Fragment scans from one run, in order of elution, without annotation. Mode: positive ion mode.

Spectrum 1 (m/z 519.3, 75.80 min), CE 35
184.0 (100%)
185.0 (16%)
500.4 (29%)
501.4 (42%)

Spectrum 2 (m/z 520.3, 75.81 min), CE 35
184.0 (100%)
185.0 (47%)
186.0 (27%)
501.5 (16%)
502.4 (86%)

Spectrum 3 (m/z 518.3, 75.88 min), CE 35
184.0 (100%)
185.0 (35%)
186.0 (19%)
501.6 (25%)
502.5 (64%)

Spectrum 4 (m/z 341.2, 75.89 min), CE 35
307.3 (4%)
325.2 (100%)

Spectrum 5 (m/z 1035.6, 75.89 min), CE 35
500.4 (27%)
518.2 (100%)
532.1 (8%)
701.1 (11%)
976.1 (4%)
1001.6 (7%)

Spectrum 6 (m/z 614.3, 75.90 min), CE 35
307.3 (42%)
308.1 (70%)
386.1 (59%)
479.1 (45%)
493.4 (62%)
508.0 (32%)
512.5 (45%)
578.6 (58%)
595.5 (100%)
596.4 (77%)

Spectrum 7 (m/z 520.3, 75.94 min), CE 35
184.0 (100%)
185.0 (35%)
186.1 (20%)
501.4 (27%)
502.4 (72%)

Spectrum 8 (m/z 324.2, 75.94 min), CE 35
268.2 (100%)

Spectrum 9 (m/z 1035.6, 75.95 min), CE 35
494.4 (4%)
500.4 (53%)
518.3 (100%)
532.2 (17%)
701.2 (13%)
721.4 (6%)
780.2 (4%)
979.4 (5%)

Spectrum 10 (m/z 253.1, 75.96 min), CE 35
150.9 (54%)
151.9 (53%)
172.0 (12%)
176.1 (33%)
194.1 (12%)
206.0 (42%)
210.1 (24%)
218.1 (22%)
236.1 (100%)
239.1 (18%)

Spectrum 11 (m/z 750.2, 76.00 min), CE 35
537.5 (36%)
540.1 (22%)
547.2 (21%)
557.4 (34%)
637.8 (24%)
691.1 (100%)
705.2 (28%)
713.5 (29%)
720.7 (21%)
732.4 (30%)

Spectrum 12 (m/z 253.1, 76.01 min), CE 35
151.0 (49%)
152.0 (47%)
176.0 (21%)
194.1 (10%)
206.0 (34%)
208.1 (18%)
218.1 (26%)
226.1 (16%)
236.1 (100%)
239.1 (22%)

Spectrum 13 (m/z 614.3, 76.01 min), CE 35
436.3 (18%)
452.3 (17%)
473.5 (18%)
482.0 (20%)
483.0 (16%)
491.8 (18%)
560.6 (41%)
568.3 (35%)
595.3 (27%)
596.3 (100%)

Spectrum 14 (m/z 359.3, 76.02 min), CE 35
227.1 (10%)
251.3 (13%)
265.2 (19%)
269.4 (8%)
271.0 (6%)
278.5 (34%)
285.1 (8%)
323.3 (9%)
331.3 (7%)
341.2 (100%)

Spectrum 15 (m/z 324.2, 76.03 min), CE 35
268.1 (100%)

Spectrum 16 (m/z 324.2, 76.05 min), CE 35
268.1 (100%)

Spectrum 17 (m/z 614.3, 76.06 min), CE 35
323.2 (47%)
395.7 (60%)
442.4 (39%)
505.9 (89%)
516.1 (41%)
539.6 (66%)
551.3 (44%)
595.3 (46%)
596.2 (100%)
597.2 (57%)

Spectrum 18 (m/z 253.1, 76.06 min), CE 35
150.3 (11%)
151.0 (47%)
152.0 (48%)
172.0 (14%)
176.0 (20%)
206.0 (30%)
210.0 (14%)
218.0 (21%)
226.1 (22%)
236.1 (100%)

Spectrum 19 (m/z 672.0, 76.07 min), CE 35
297.2 (42%)
355.2 (44%)
411.2 (53%)
423.4 (54%)
523.5 (51%)
573.3 (70%)
598.3 (44%)
635.9 (100%)
653.4 (61%)
654.5 (44%)

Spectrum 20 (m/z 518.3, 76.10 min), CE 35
184.0 (100%)
500.4 (54%)

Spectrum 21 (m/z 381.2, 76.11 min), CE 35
308.3 (6%)
323.1 (5%)
363.2 (100%)

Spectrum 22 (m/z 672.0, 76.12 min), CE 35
407.7 (17%)
427.4 (21%)
483.5 (18%)
539.2 (19%)
571.4 (20%)
597.5 (21%)
613.0 (22%)
636.2 (19%)
653.4 (100%)
654.6 (25%)

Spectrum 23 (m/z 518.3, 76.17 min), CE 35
184.0 (100%)
500.4 (62%)

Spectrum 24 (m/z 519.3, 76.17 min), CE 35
184.0 (100%)
185.0 (23%)
500.6 (14%)
501.5 (70%)

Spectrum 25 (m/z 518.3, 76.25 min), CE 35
183.9 (100%)
500.4 (62%)

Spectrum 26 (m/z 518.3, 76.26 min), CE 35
184.0 (100%)
185.0 (16%)
500.5 (13%)
501.4 (58%)

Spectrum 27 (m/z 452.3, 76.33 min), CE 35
311.3 (81%)
391.1 (7%)
434.2 (100%)

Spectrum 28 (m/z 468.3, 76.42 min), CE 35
184.0 (35%)
450.3 (100%)

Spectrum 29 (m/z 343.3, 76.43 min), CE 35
282.1 (100%)
283.1 (14%)
299.1 (27%)
310.1 (23%)
311.2 (7%)
313.2 (18%)
325.3 (18%)
327.2 (15%)
328.1 (85%)
329.1 (16%)

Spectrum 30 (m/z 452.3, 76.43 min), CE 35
311.2 (7%)
312.2 (63%)
392.3 (6%)
395.4 (6%)
434.7 (23%)
435.3 (100%)

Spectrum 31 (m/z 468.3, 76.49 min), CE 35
184.0 (38%)
450.4 (100%)

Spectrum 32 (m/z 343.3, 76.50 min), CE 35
282.1 (100%)
283.1 (17%)
299.1 (28%)
310.0 (24%)
311.1 (7%)
313.1 (19%)
325.3 (26%)
327.3 (20%)
328.1 (93%)
329.1 (15%)

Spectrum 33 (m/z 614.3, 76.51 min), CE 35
309.1 (70%)
410.2 (51%)
484.4 (49%)
532.8 (63%)
553.6 (60%)
555.2 (100%)
568.3 (69%)
591.1 (58%)
595.6 (95%)
596.4 (82%)

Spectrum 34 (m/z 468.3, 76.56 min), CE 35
184.1 (30%)
450.4 (100%)

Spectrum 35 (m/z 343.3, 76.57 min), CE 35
282.1 (100%)
283.2 (17%)
299.1 (30%)
310.1 (23%)
311.1 (7%)
313.1 (22%)
325.3 (43%)
327.2 (14%)
328.1 (98%)
329.1 (16%)

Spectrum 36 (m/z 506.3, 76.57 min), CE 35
184.0 (100%)
488.4 (79%)

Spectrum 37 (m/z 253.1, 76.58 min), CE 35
150.9 (53%)
151.9 (50%)
172.0 (18%)
176.0 (26%)
206.0 (27%)
210.1 (23%)
218.0 (18%)
226.1 (17%)
236.0 (100%)
239.1 (19%)

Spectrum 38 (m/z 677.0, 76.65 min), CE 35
445.6 (26%)
547.2 (53%)
573.3 (25%)
602.6 (51%)
617.7 (27%)
645.6 (41%)
653.5 (100%)
654.3 (40%)
658.6 (74%)
659.6 (77%)

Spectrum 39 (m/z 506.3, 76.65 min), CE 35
184.1 (100%)
488.4 (58%)

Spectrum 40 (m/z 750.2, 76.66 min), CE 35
297.3 (37%)
475.3 (37%)
515.7 (36%)
519.4 (38%)
565.2 (29%)
651.4 (46%)
661.1 (51%)
689.7 (31%)
714.2 (60%)
731.6 (100%)

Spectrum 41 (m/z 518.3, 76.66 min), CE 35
184.0 (100%)
500.3 (64%)

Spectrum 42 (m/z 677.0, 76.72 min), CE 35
432.3 (68%)
533.3 (67%)
569.3 (58%)
578.4 (66%)
586.5 (51%)
630.1 (60%)
641.0 (72%)
654.0 (100%)
658.4 (86%)
659.1 (76%)

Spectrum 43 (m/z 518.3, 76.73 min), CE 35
184.1 (100%)
500.3 (73%)

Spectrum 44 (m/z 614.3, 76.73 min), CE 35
309.5 (24%)
401.4 (20%)
456.0 (37%)
484.2 (19%)
553.6 (30%)
555.3 (28%)
567.5 (29%)
596.0 (100%)
597.0 (24%)
605.4 (27%)

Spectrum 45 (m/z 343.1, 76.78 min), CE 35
282.1 (34%)
299.2 (10%)
310.1 (8%)
313.2 (6%)
324.4 (29%)
325.3 (100%)
327.1 (5%)
328.2 (35%)

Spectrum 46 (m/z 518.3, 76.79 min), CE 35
184.0 (100%)
500.3 (70%)

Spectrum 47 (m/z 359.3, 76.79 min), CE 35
197.0 (5%)
251.2 (10%)
265.2 (9%)
270.9 (4%)
299.3 (5%)
301.2 (4%)
313.1 (4%)
323.1 (6%)
341.3 (100%)

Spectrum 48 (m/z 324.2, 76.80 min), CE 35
268.1 (100%)

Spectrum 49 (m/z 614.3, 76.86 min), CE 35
255.4 (32%)
426.5 (35%)
439.8 (28%)
468.9 (50%)
473.4 (38%)
517.5 (32%)
555.1 (46%)
596.0 (100%)
596.9 (53%)
604.8 (25%)

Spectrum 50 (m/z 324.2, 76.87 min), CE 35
268.1 (100%)

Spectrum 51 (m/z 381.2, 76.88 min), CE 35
363.3 (100%)

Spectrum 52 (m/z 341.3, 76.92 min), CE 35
282.2 (10%)
325.2 (100%)
328.1 (10%)

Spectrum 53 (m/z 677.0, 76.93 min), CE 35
465.4 (65%)
547.3 (57%)
560.0 (56%)
575.9 (52%)
617.4 (59%)
619.2 (70%)
622.0 (56%)
640.7 (68%)
658.6 (100%)
659.5 (62%)

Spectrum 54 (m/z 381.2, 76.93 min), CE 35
323.3 (5%)
363.2 (100%)
364.3 (4%)

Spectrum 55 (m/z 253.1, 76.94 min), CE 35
151.0 (38%)
151.9 (49%)
176.0 (29%)
193.9 (12%)
206.1 (26%)
210.0 (22%)
218.0 (26%)
226.1 (15%)
236.1 (100%)
239.0 (15%)

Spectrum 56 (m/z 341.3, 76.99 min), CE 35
282.1 (7%)
325.2 (100%)
328.2 (7%)

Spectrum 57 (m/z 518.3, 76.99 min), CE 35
184.0 (46%)
185.0 (9%)
500.4 (41%)
501.4 (100%)

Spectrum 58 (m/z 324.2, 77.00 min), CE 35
268.1 (100%)

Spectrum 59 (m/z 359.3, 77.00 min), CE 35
247.1 (8%)
251.3 (15%)
265.3 (8%)
268.7 (5%)
271.1 (8%)
278.5 (10%)
317.5 (5%)
319.8 (5%)
323.2 (7%)
341.2 (100%)

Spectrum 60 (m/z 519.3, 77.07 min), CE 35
184.0 (38%)
185.0 (4%)
500.5 (40%)
501.4 (100%)

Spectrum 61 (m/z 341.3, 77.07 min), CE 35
282.1 (5%)
307.2 (4%)
325.2 (100%)
328.1 (5%)

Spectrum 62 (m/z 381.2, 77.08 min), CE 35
308.3 (4%)
363.3 (100%)
364.4 (5%)

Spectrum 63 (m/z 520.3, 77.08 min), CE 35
184.1 (20%)
185.0 (9%)
186.0 (6%)
335.3 (15%)
501.5 (16%)
502.5 (100%)

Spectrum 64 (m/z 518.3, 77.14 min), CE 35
184.1 (29%)
500.4 (100%)

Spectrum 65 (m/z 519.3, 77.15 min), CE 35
184.0 (55%)
185.0 (8%)
500.4 (67%)
501.4 (100%)

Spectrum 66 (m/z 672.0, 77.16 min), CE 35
363.2 (68%)
371.4 (52%)
417.2 (55%)
565.5 (59%)
567.0 (79%)
597.4 (100%)
625.9 (65%)
635.5 (67%)
653.1 (100%)
654.4 (54%)

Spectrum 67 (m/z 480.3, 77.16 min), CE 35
184.1 (29%)
462.4 (100%)

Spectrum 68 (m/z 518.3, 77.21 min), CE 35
184.1 (33%)
500.4 (100%)

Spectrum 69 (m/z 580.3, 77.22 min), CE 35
179.0 (100%)
233.0 (19%)
273.2 (13%)
305.2 (18%)
308.2 (99%)
348.2 (18%)
451.3 (71%)
505.3 (13%)
561.3 (16%)
562.5 (23%)

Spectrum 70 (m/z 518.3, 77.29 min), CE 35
184.0 (35%)
500.3 (100%)

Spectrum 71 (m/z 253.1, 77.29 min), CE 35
127.0 (13%)
129.0 (7%)
150.9 (100%)
152.0 (7%)
193.0 (8%)
210.9 (6%)
225.0 (13%)
235.1 (23%)
238.1 (13%)
253.2 (31%)

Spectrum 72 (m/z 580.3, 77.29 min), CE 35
179.0 (100%)
233.1 (21%)
273.0 (24%)
305.3 (13%)
308.1 (100%)
348.2 (30%)
434.3 (12%)
451.2 (75%)
505.5 (14%)
562.5 (20%)

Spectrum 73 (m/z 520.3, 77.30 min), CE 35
184.0 (30%)
185.0 (8%)
335.4 (21%)
501.4 (100%)
502.4 (24%)

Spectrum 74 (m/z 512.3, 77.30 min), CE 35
184.0 (27%)
494.4 (100%)

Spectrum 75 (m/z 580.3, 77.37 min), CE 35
179.0 (97%)
233.1 (22%)
273.3 (10%)
305.4 (15%)
308.1 (100%)
348.3 (21%)
451.2 (82%)
505.3 (15%)
561.3 (11%)
562.4 (15%)

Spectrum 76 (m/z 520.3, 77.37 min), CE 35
184.0 (29%)
185.0 (10%)
335.3 (45%)
501.3 (100%)
502.4 (31%)

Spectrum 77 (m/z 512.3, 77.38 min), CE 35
184.0 (24%)
494.4 (100%)

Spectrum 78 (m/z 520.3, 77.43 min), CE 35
184.0 (22%)
185.0 (5%)
335.4 (100%)
501.4 (61%)
502.4 (29%)

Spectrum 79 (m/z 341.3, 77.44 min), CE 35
325.2 (100%)

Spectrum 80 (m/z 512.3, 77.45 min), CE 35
184.1 (23%)
494.4 (100%)

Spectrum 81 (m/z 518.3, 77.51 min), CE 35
184.0 (37%)
185.0 (6%)
500.5 (26%)
501.4 (100%)

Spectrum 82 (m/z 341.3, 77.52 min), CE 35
325.2 (100%)

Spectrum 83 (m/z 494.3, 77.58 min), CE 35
184.0 (100%)
476.3 (57%)

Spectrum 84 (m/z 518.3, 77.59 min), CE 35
184.0 (40%)
185.0 (8%)
500.6 (29%)
501.4 (100%)

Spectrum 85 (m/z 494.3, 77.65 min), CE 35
184.0 (100%)
476.4 (59%)

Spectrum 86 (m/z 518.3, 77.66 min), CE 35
184.1 (40%)
500.4 (100%)

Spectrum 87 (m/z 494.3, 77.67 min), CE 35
184.0 (100%)
185.1 (17%)
476.3 (24%)
477.4 (53%)

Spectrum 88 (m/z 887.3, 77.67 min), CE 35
425.2 (7%)
440.2 (7%)
455.2 (100%)

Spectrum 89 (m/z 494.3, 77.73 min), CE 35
184.0 (100%)
476.4 (59%)

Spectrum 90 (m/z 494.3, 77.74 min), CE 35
184.0 (100%)
185.0 (21%)
476.4 (19%)
477.4 (51%)

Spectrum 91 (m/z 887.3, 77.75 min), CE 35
425.2 (14%)
440.1 (9%)
455.2 (100%)

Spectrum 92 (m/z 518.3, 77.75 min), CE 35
184.1 (38%)
500.4 (100%)

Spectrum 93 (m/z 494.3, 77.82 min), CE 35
184.0 (100%)
185.0 (18%)
476.4 (31%)
477.4 (48%)

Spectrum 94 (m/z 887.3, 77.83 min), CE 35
425.2 (13%)
440.1 (9%)
455.2 (100%)

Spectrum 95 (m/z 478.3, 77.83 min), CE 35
337.3 (100%)

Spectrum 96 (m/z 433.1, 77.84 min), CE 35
386.2 (8%)
401.2 (4%)
403.4 (7%)
404.2 (49%)
405.2 (16%)
418.3 (16%)
419.2 (100%)
420.2 (34%)

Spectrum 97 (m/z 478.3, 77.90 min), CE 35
337.3 (100%)
460.3 (4%)

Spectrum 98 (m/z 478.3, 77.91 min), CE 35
337.3 (32%)
338.3 (100%)
461.2 (7%)

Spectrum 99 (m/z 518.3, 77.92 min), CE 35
184.0 (40%)
500.5 (100%)

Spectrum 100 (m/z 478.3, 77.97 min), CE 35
337.3 (100%)
460.3 (4%)

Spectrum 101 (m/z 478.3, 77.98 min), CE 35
337.3 (94%)
338.3 (100%)
460.2 (5%)
461.3 (5%)

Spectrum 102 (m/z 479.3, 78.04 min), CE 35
337.3 (100%)
338.3 (82%)
460.2 (4%)
461.3 (5%)

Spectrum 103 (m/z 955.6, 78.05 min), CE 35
295.4 (11%)
337.3 (93%)
472.0 (10%)
477.6 (26%)
478.2 (100%)
697.2 (9%)
702.6 (11%)
879.9 (8%)
911.5 (11%)
937.0 (10%)

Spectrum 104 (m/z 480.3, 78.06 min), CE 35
337.3 (32%)
338.3 (74%)
339.3 (100%)
461.3 (5%)
462.3 (7%)

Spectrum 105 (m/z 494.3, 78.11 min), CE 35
184.0 (100%)
476.3 (57%)

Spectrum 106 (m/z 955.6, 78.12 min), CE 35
337.3 (62%)
345.2 (5%)
460.4 (7%)
478.2 (100%)
619.0 (7%)
907.2 (5%)
938.1 (7%)

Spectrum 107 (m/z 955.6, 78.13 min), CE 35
337.3 (63%)
338.3 (11%)
478.3 (100%)
479.1 (19%)

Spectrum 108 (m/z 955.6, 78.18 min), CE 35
337.2 (79%)
417.5 (5%)
478.1 (100%)
497.2 (4%)
521.3 (5%)
701.8 (7%)
894.7 (6%)
908.9 (4%)
927.4 (5%)
931.1 (5%)

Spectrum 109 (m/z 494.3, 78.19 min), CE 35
184.1 (100%)
476.4 (61%)

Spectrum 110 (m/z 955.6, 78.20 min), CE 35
337.3 (59%)
338.6 (6%)
478.2 (100%)
479.2 (22%)
895.5 (5%)

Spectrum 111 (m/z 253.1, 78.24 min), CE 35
127.0 (14%)
128.9 (10%)
151.0 (100%)
183.0 (6%)
207.1 (6%)
217.1 (20%)
225.1 (15%)
235.1 (42%)
238.1 (17%)
253.1 (35%)

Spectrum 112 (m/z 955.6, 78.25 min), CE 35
294.2 (5%)
337.3 (59%)
338.3 (18%)
460.3 (4%)
478.2 (100%)
479.2 (10%)
722.4 (5%)
762.3 (4%)
890.5 (13%)
896.5 (6%)

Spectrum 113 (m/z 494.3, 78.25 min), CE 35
184.0 (100%)
476.5 (60%)

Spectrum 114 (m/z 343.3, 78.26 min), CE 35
325.2 (100%)

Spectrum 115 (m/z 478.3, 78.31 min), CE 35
337.3 (100%)

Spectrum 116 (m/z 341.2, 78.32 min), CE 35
307.2 (5%)
325.2 (100%)

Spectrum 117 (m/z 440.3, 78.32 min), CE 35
299.3 (51%)
322.3 (10%)
350.4 (7%)
357.8 (6%)
367.0 (12%)
396.8 (9%)
410.3 (7%)
411.9 (22%)
422.2 (100%)
425.6 (8%)

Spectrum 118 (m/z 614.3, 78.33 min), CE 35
253.2 (19%)
395.6 (21%)
440.3 (22%)
524.4 (22%)
527.6 (22%)
553.3 (30%)
555.3 (59%)
558.9 (20%)
596.0 (100%)
596.7 (33%)

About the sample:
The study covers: Daucus carota, Capsicum annuum, Malus pumila, Brassica oleracea var. italica
Acquired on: LTQ-FT (Thermo Fisher Scientific)
Sample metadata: isolate: KDRI2022_SE62_KP011; organism: Citrus sinensis; tissue: peeled fruit
Project: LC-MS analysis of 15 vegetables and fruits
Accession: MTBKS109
